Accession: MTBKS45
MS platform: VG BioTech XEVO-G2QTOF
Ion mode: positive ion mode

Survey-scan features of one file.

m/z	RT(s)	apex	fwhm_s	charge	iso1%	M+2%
186.956	11	7.4e2	1	-	-	-
146.164	41	7.5e2	1	-	-	-
146.165	42	2.3e3	3	1	11	-
146.030	43	6.5e2	2	-	-	-
241.999	43	6.8e2	1	-	-	-
132.999	43	1.3e3	3	1	16	20
110.009	43	1.3e4	4	-	-	-
151.036	43	3.7e3	4	-	-	-
125.986	43	2.3e3	4	-	-	-
239.969	43	1.1e3	2	1	17	15
182.964	44	1.9e3	3	-	-	-
128.020	44	5.6e3	4	-	-	-
223.991	44	4.9e3	3	-	-	-
200.974	44	3.4e3	3	-	-	-
225.988	44	1.5e3	3	-	-	-
202.972	44	1.4e3	2	-	-	-
129.021	44	1.2e3	3	-	-	-
130.017	44	1.1e3	3	-	-	-
112.006	44	2.2e3	4	-	-	-
224.992	44	1.5e3	3	-	-	-
268.950	44	7.6e2	1	-	-	-
201.975	44	1.1e3	3	-	-	-
214.919	44	7.4e2	4	-	-	-
198.941	44	2.5e3	3	-	-	-
216.952	44	1.4e3	3	-	-	-
114.988	44	1.1e3	4	-	-	-
111.010	44	2.7e3	4	-	-	-
242.000	44	7.4e2	1	-	-	-
312.921	45	7.6e2	3	-	-	-
152.038	45	8.2e2	4	-	-	-
143.998	45	7.3e2	3	-	-	-
131.130	45	5.5e3	7	-	-	-
114.103	45	3.5e3	3	1	8	-
133.098	46	1.2e3	2	-	-	-
116.071	46	2.8e3	2	1	7	-
201.074	46	8.1e2	1	-	-	-
115.087	46	7.2e2	2	-	-	-
336.844	47	7.7e2	1	-	-	-
406.955	47	9.1e2	1	1	32	46
236.907	47	9.0e2	1	-	-	-
320.868	47	2.9e3	2	1	22	-
336.848	47	1.2e3	1	-	-	-
488.792	47	7.5e2	2	-	-	-
322.867	47	1.2e3	2	-	-	-
322.861	48	7.1e2	1	-	-	-
376.934	48	1.5e3	3	-	-	-
292.973	48	1.0e3	2	-	-	-
209.011	48	2.6e3	3	-	-	-
544.861	48	8.0e2	1	-	-	-
223.027	48	9.0e2	3	-	-	-
710.677	48	7.2e2	1	-	-	-
630.816	49	6.8e2	2	-	-	-
628.818	49	1.0e3	2	-	-	-
1048.505	49	7.3e2	1	-	-	-
542.734	49	8.1e3	2	-	-	-
544.733	49	5.0e3	2	1	8	21
626.697	49	1.3e3	2	-	-	-
794.622	49	1.1e3	1	-	-	-
122.925	49	1.1e4	3	-	-	-
460.771	49	3.3e3	2	-	-	-
878.580	49	8.8e2	2	-	-	-
796.616	49	8.4e2	2	1	20	32
962.540	49	7.5e2	2	-	-	-
458.772	49	6.8e3	2	-	-	-
208.886	49	4.2e3	3	-	-	-
374.811	49	1.4e3	2	-	-	-
710.657	49	1.2e3	1	-	-	-
794.615	49	1.1e3	2	-	-	-
290.849	49	2.0e4	3	1	5	31
206.888	49	1.8e4	3	-	-	-
124.924	49	2.1e3	2	-	-	-
964.540	49	8.4e2	2	-	-	-
1132.468	49	7.4e2	1	1	47	28
626.691	49	1.1e3	1	1	10	91
712.655	49	8.3e2	2	-	-	-
294.846	49	9.1e2	2	-	-	-
672.837	50	7.8e2	1	-	-	-
670.840	50	1.5e3	1	-	-	-
672.846	50	8.8e2	1	-	-	-
334.994	50	3.7e3	1	-	-	-
380.774	50	1.2e3	1	-	-	-
632.661	50	7.6e2	1	-	-	-
548.702	50	6.8e2	1	-	-	-
418.955	50	4.6e3	1	1	13	30
253.031	50	3.0e3	2	-	-	-
502.917	50	1.1e3	1	-	-	-
189.161	50	1.1e3	3	-	-	-
319.876	50	9.2e2	2	-	-	-
586.878	50	1.7e3	1	1	21	46
336.993	50	1.0e3	2	-	-	-
292.936	50	1.1e3	1	-	-	-
380.768	50	8.4e2	1	-	-	-
251.032	50	1.8e4	2	1	10	-
151.951	50	9.7e2	1	-	-	-
349.884	50	7.0e2	1	-	-	-
280.820	50	7.0e2	1	-	-	-
421.042	51	7.4e2	1	-	-	-
390.915	51	8.2e2	1	-	-	-
210.972	51	7.9e2	1	-	-	-
181.963	51	2.8e3	2	-	-	-
214.851	51	1.1e3	3	-	-	-
463.105	51	9.3e2	1	-	-	-
212.852	51	4.8e3	3	-	-	-
214.079	51	1.0e3	1	-	-	-
306.950	51	8.0e2	1	-	-	-
435.059	51	7.9e2	1	-	-	-
208.974	51	3.9e3	1	-	-	-
196.049	51	2.7e3	2	-	-	-
222.990	51	7.9e3	1	1	6	18
247.914	51	7.6e2	1	-	-	-
213.077	51	1.4e4	2	-	-	-
215.074	51	1.1e3	1	-	-	-
222.031	51	1.3e3	2	1	9	-
349.235	51	9.4e2	1	-	-	-
157.109	51	7.1e2	1	-	-	-
296.069	52	2.1e3	2	-	-	-
158.093	52	1.6e3	2	-	-	-
175.120	52	5.5e4	2	1	10	1
104.107	52	7.0e3	3	-	-	-
185.033	52	4.2e3	2	-	-	-
116.071	52	8.8e2	1	-	-	-
167.022	52	7.5e2	1	-	-	-
130.050	52	1.3e4	2	1	8	1
147.077	52	8.2e3	2	1	7	-
174.897	52	2.4e3	2	-	-	-
349.008	52	8.6e2	1	-	-	-
411.783	52	6.7e2	1	-	-	-
134.045	52	6.5e2	2	-	-	-
184.075	52	1.4e3	2	-	-	-
258.112	52	1.4e3	3	-	-	-
139.915	52	7.5e2	3	-	-	-
446.765	52	7.1e2	1	-	-	-
310.830	52	1.3e3	1	-	-	-
275.849	52	7.4e2	1	-	-	-
240.868	53	7.0e2	1	-	-	-
148.061	53	2.1e3	3	1	10	-
252.975	54	1.2e3	2	1	10	22
215.019	54	7.2e2	3	-	-	-
159.077	55	8.4e2	2	-	-	-
212.854	55	9.6e2	1	-	-	-
271.978	56	1.5e3	1	-	-	-
467.034	56	8.0e2	1	-	-	-
234.022	57	1.4e4	2	1	9	16
429.079	57	1.7e3	2	1	19	23
370.175	57	7.4e2	1	-	-	-
396.053	57	1.0e3	0	-	-	-
343.118	57	1.1e3	2	1	25	-
342.135	57	1.2e3	2	-	-	-
343.122	57	1.1e3	2	1	24	-
196.065	57	3.4e4	3	1	9	7
391.123	57	6.0e3	2	1	16	8
576.138	57	8.2e2	2	1	15	-
311.130	58	7.4e3	2	1	15	8
116.071	58	9.1e3	3	-	-	-
198.043	58	6.6e2	1	-	-	-
393.122	58	7.6e2	1	-	-	-
407.117	58	7.2e2	1	-	-	-
141.019	58	1.4e3	2	-	-	-
198.047	58	1.2e3	1	-	-	-
261.039	58	9.3e2	2	-	-	-
612.174	58	8.6e2	2	-	-	-
117.074	58	7.8e2	3	-	-	-
553.123	58	1.1e3	2	-	-	-
327.125	58	9.2e2	1	-	-	-
382.041	58	8.9e2	2	-	-	-
438.059	58	6.5e2	2	-	-	-
177.041	58	1.4e3	3	-	-	-
360.101	58	9.4e2	3	-	-	-
302.137	58	9.0e2	3	-	-	-
358.101	59	8.2e3	3	-	-	-
182.032	59	1.4e3	3	-	-	-
197.050	59	1.1e3	2	-	-	-
513.971	59	1.0e3	4	-	-	-
612.168	59	8.4e2	2	-	-	-
382.084	59	7.6e2	3	-	-	-
244.096	59	6.5e2	1	-	-	-
396.057	59	4.5e3	3	-	-	-
476.015	59	2.6e3	3	-	-	-
359.105	59	1.5e3	2	-	-	-
344.085	59	1.4e3	2	-	-	-
478.015	59	6.5e2	1	-	-	-
212.061	59	2.1e3	3	1	14	-
198.044	59	9.4e2	1	-	-	-
196.048	59	7.3e3	3	-	-	-
381.082	59	4.4e3	4	1	15	12
398.055	59	9.3e2	2	-	-	-
397.059	59	8.0e2	3	-	-	-
197.066	60	9.2e2	1	-	-	-
118.087	61	1.3e3	2	-	-	-
396.058	62	8.4e2	2	-	-	-
346.048	64	9.3e2	5	-	-	-
308.092	64	6.9e3	17	-	-	-
309.095	66	1.2e3	7	-	-	-
179.049	66	9.9e2	7	-	-	-
196.062	71	7.0e2	1	-	-	-
309.095	72	7.0e2	6	-	-	-
179.049	72	7.1e2	5	-	-	-
175.023	75	6.5e2	4	1	14	-
212.059	79	1.7e3	4	-	-	-
118.086	79	1.3e3	3	1	13	-
175.119	81	8.5e2	11	-	-	-
141.959	82	9.0e2	10	-	-	-
344.084	82	9.0e2	1	-	-	-
182.031	83	1.3e3	2	-	-	-
344.080	83	1.0e3	1	-	-	-
302.136	83	9.6e2	2	1	18	-
169.036	86	1.6e3	3	-	-	-
169.036	87	1.7e3	2	1	15	-
310.095	87	6.9e2	2	-	-	-
150.058	88	7.0e2	2	-	-	-
310.086	90	8.6e2	1	-	-	-
309.095	92	3.3e3	7	-	-	-
308.092	93	2.1e4	8	-	-	-
310.087	93	1.5e3	2	1	19	-
179.049	93	3.2e3	7	-	-	-
162.023	93	1.1e3	3	-	-	-
233.060	94	1.1e3	6	-	-	-
310.091	94	1.2e3	2	-	-	-
158.962	97	9.1e2	7	-	-	-
309.092	98	7.8e2	1	-	-	-
141.959	102	1.0e3	9	-	-	-
360.101	104	1.5e3	1	-	-	-
396.053	104	9.7e2	2	-	-	-
358.099	104	1.1e4	3	-	-	-
438.055	104	8.9e2	1	-	-	-
795.148	104	1.8e3	1	-	-	-
196.047	104	1.6e4	3	1	9	10
128.053	104	7.8e2	2	-	-	-
146.063	105	1.4e3	2	-	-	-
359.103	105	1.9e3	2	-	-	-
396.057	105	1.1e3	2	-	-	-
132.048	105	7.5e2	3	-	-	-
411.010	105	9.5e2	3	-	-	-
332.135	105	2.6e3	3	1	19	-
130.050	107	8.4e2	5	-	-	-
158.961	108	7.8e2	3	-	-	-
136.076	108	1.3e3	2	1	13	-
165.055	109	2.8e3	3	1	14	-
183.085	109	6.5e2	3	-	-	-
182.082	109	5.9e3	3	-	-	-
471.117	109	7.5e2	1	-	-	-
127.039	110	1.2e3	2	-	-	-
163.061	110	1.3e3	2	-	-	-
231.084	110	9.1e2	1	1	11	-
470.107	110	1.8e3	1	-	-	-
424.067	110	7.0e2	3	-	-	-
470.110	110	1.9e3	3	-	-	-
145.050	110	1.9e3	3	-	-	-
247.059	110	1.0e3	2	-	-	-
340.110	110	7.4e2	2	-	-	-
471.114	111	7.9e2	2	-	-	-
241.156	111	7.1e2	2	-	-	-
121.065	112	1.2e3	2	-	-	-
241.154	114	7.0e2	3	-	-	-
133.106	114	9.6e2	1	-	-	-
160.080	115	7.8e2	2	-	-	-
210.063	116	1.6e3	2	-	-	-
372.116	116	1.3e3	3	1	23	16
132.102	118	1.3e4	3	1	10	1
180.089	121	1.9e3	3	-	-	-
342.141	121	6.8e2	3	-	-	-
254.163	123	1.1e3	2	1	10	-
153.040	123	6.6e2	2	-	-	-
291.084	125	9.4e2	2	-	-	-
124.039	125	7.5e2	2	-	-	-
306.102	126	3.6e3	2	-	-	-
538.129	127	6.8e2	0	-	-	-
286.140	131	1.3e3	3	-	-	-
226.072	132	2.8e3	2	-	-	-
209.045	132	8.0e2	3	1	18	-
180.065	132	6.8e2	1	-	-	-
164.071	132	8.0e2	2	-	-	-
210.076	133	2.0e3	2	-	-	-
146.063	135	2.6e3	3	-	-	-
138.055	136	9.6e2	3	-	-	-
454.171	141	1.0e3	1	1	30	-
131.049	141	9.7e2	2	-	-	-
166.087	141	2.5e4	3	1	11	-
149.060	141	1.4e3	2	-	-	-
120.081	141	1.3e4	3	1	11	-
485.213	142	2.3e3	3	1	21	4
240.052	143	5.3e3	3	-	-	-
241.055	143	9.2e2	2	-	-	-
384.116	144	8.6e2	1	-	-	-
158.082	145	3.3e3	5	-	-	-
365.193	145	1.0e3	5	1	21	-
320.136	145	7.1e2	4	-	-	-
358.090	146	1.2e3	5	-	-	-
112.076	146	7.0e2	3	-	-	-
195.124	146	9.1e2	2	1	12	-
333.059	147	7.8e2	1	-	-	-
127.039	147	1.0e3	2	-	-	-
312.129	147	9.0e2	2	-	-	-
333.060	147	1.1e3	0	-	-	-
231.051	147	1.1e3	3	-	-	-
225.076	147	1.2e3	2	1	9	-
333.058	148	1.0e3	1	-	-	-
220.119	149	3.0e3	3	-	-	-
206.045	150	9.2e2	3	1	19	-
225.077	152	1.1e3	2	-	-	-
192.143	153	1.2e3	2	1	17	-
310.167	153	9.6e2	3	-	-	-
192.144	154	6.7e2	1	-	-	-
238.094	156	1.3e3	2	-	-	-
400.145	156	7.7e2	3	-	-	-
188.111	156	1.4e3	2	-	-	-
186.956	161	6.6e2	4	-	-	-
239.149	164	8.1e2	2	-	-	-
158.962	164	1.8e3	28	-	-	-
186.957	168	6.7e2	3	-	-	-
160.078	169	6.9e2	2	1	12	-
188.071	170	7.5e3	2	1	14	-
205.097	170	3.5e3	3	1	11	2
395.014	171	1.1e3	2	-	-	-
342.104	171	6.3e3	3	-	-	-
536.128	171	1.3e3	3	1	37	-
180.051	171	7.2e3	3	-	-	-
324.093	171	3.1e3	3	-	-	-
162.041	171	3.1e3	3	1	14	-
182.047	171	7.9e2	2	-	-	-
132.048	171	2.8e3	3	-	-	-
343.106	171	1.1e3	3	-	-	-
114.037	171	1.1e3	3	1	10	-
344.102	171	7.5e2	2	-	-	-
181.054	172	8.5e2	2	-	-	-
374.077	172	7.8e2	1	-	-	-
186.956	180	7.7e2	7	-	-	-
425.086	181	7.8e2	2	-	-	-
225.077	181	2.2e3	2	1	18	-
208.069	182	8.7e2	2	-	-	-
381.145	182	6.7e2	1	-	-	-
202.127	182	4.6e3	2	-	-	-
414.162	182	4.2e3	3	1	21	17
184.116	182	7.9e2	2	-	-	-
252.110	182	7.1e3	2	1	16	12
415.162	182	9.8e2	1	-	-	-
208.067	183	7.2e2	1	-	-	-
207.062	184	9.3e3	5	1	15	-
369.113	184	3.0e3	3	1	16	-
130.065	184	2.4e3	3	1	10	-
369.118	188	1.2e3	1	-	-	-
353.134	190	9.7e2	3	-	-	-
353.142	191	7.9e2	1	-	-	-
369.118	195	1.4e3	2	-	-	-
440.149	195	8.2e2	1	-	-	-
207.065	195	2.1e3	3	-	-	-
422.137	195	7.0e2	2	-	-	-
369.114	196	8.2e2	1	-	-	-
353.134	196	2.2e3	2	-	-	-
186.956	196	7.2e2	16	-	-	-
353.138	197	8.7e2	1	-	-	-
369.120	198	7.4e2	4	-	-	-
386.125	201	7.3e2	1	-	-	-
386.121	202	1.5e3	3	-	-	-
207.066	202	3.1e4	3	1	14	-
432.187	202	1.2e3	3	1	28	-
425.084	202	2.3e3	3	-	-	-
224.069	202	1.5e3	3	-	-	-
404.156	202	7.3e2	2	-	-	-
225.076	202	1.3e4	3	1	14	-
175.039	202	1.8e3	3	-	-	-
664.107	202	7.2e2	2	-	-	-
441.046	202	6.6e2	2	1	34	-
387.126	202	9.2e2	2	1	20	-
440.039	202	1.1e3	3	-	-	-
441.041	203	7.7e2	1	-	-	-
194.070	204	6.8e2	1	-	-	-
538.190	205	1.2e3	3	-	-	-
207.139	206	1.4e3	1	1	19	-
194.067	206	8.6e2	2	-	-	-
225.150	206	7.4e2	2	-	-	-
193.126	206	1.9e3	3	-	-	-
207.139	206	1.2e3	2	-	-	-
189.127	206	9.0e2	2	-	-	-
209.154	207	1.2e3	3	-	-	-
425.086	208	9.7e2	1	-	-	-
404.153	208	1.2e3	1	1	15	-
404.157	209	1.4e3	1	1	13	-
208.071	209	8.0e2	3	-	-	-
208.068	209	1.1e3	2	-	-	-
399.122	210	3.3e3	3	-	-	-
238.075	210	6.8e2	2	-	-	-
160.076	210	3.0e3	3	1	16	-
237.071	210	4.2e3	3	-	-	-
186.957	212	6.6e2	3	-	-	-
233.086	212	9.8e2	2	-	-	-
354.119	212	1.8e3	2	1	30	-
208.141	212	1.1e3	1	-	-	-
225.148	213	9.2e2	1	-	-	-
163.112	213	8.5e2	2	-	-	-
149.096	213	7.1e2	1	-	-	-
225.150	213	1.0e3	2	-	-	-
189.128	213	9.8e2	2	-	-	-
207.139	213	7.1e3	3	-	-	-
209.154	213	1.5e3	2	1	15	-
432.260	213	1.1e3	1	1	31	-
425.158	214	1.2e3	2	-	-	-
191.143	214	8.3e2	3	-	-	-
387.201	214	9.4e2	3	-	-	-
432.254	214	7.1e2	1	-	-	-
